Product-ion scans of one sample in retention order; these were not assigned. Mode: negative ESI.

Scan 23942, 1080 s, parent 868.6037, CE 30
128.753 17
214.423 21
267.232 100
339.328 32
786.608 32

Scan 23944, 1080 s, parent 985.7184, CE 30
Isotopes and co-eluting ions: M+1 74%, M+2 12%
141.017 100
296.226 9
525.733 10
829.678 42

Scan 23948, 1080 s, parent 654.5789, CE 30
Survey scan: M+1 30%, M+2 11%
75.853 92
103.339 95
182.273 100

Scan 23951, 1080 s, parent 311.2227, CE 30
223.207 100
311.221 97

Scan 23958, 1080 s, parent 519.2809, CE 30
59.014 94
61.988 63
101.999 57
139.910 62
263.883 75
316.708 70
318.896 68
435.491 63
437.435 100

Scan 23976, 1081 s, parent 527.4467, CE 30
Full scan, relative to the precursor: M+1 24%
58.606 5
61.988 13
89.184 6
97.813 6
103.287 6
313.756 5
527.446 100

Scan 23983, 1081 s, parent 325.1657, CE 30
63.928 99
124.951 94
245.960 100

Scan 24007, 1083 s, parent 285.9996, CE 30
59.014 100
126.953 16
138.855 15

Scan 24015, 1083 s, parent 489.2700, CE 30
59.014 100
61.989 60
87.009 48
199.097 46
481.691 41

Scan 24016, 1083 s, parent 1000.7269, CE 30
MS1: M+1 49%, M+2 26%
127.444 93
172.377 99
200.526 100
870.233 97

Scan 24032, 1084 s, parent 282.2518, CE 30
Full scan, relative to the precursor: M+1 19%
93.111 8
201.026 10
242.185 7
278.950 7
282.252 100

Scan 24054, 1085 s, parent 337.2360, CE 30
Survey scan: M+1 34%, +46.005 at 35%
54.210 22
61.988 20
83.146 22
87.232 23
92.794 23
117.153 20
255.233 100

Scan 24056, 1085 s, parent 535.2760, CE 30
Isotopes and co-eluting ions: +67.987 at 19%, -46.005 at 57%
59.014 100
100.933 67
111.046 46
373.318 43

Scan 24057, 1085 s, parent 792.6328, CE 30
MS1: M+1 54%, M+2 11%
141.017 100
443.979 4
509.010 4
562.522 4
602.590 5
712.970 5

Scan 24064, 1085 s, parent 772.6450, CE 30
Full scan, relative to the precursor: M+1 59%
121.029 100
408.382 6
650.610 84
651.610 15
772.638 5

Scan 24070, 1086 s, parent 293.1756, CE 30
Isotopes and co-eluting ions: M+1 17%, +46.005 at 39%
59.014 34
63.040 30
193.160 100
210.107 29
249.185 53
283.159 30
293.180 60

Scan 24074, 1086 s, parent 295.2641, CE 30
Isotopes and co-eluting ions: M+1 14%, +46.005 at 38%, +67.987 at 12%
213.150 29
295.266 100

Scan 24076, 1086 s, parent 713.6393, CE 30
275.054 6
410.400 7
605.590 6
651.613 12
652.618 18
653.623 100

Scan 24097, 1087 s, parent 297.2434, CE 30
59.014 7
297.243 100

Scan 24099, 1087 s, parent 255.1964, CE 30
173.045 14
255.198 100

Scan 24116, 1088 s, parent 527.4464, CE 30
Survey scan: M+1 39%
59.014 7
61.988 7
62.932 6
114.148 6
121.030 6
335.059 6
527.447 100

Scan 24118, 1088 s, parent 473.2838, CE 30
59.014 45
61.988 11
87.008 11
473.280 100

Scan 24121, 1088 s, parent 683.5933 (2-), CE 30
167.366 80
283.146 73
623.574 94
1111.056 100

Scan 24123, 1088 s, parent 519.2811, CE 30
59.014 100
61.989 53
191.920 45
204.138 52
391.779 47

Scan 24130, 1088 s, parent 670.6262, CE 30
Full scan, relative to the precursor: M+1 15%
92.123 22
100.934 26
109.148 20
196.846 19
268.081 19
409.139 17
610.591 32
611.605 100

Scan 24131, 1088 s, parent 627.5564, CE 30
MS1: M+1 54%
68.681 92
72.050 85
111.638 87
164.489 100
345.893 94

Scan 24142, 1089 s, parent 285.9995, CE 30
59.014 100
171.892 18
216.257 16

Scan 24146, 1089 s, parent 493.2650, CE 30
59.014 69
61.988 100
423.845 49

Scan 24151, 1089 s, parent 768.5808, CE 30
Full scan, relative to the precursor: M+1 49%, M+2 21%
97.066 8
100.934 100
110.096 6
158.975 58
381.997 6
383.356 7
526.380 6
573.882 6

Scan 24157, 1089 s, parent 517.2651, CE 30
55.101 52
59.014 100
59.907 50
130.618 58
179.219 55

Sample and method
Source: Caenorhabditis elegans
Mass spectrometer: Thermo Orbitrap ID-X Tribrid
Material: whole worms (day 1 adults)
Medium: NGM plates with OP50, 51 mM NaCl
Method: negative mode lipidomics, C18
Time: day 1 adult
Genotype: osm-8(dr170) mutant
Run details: sample source: C.Elegans tissue
Data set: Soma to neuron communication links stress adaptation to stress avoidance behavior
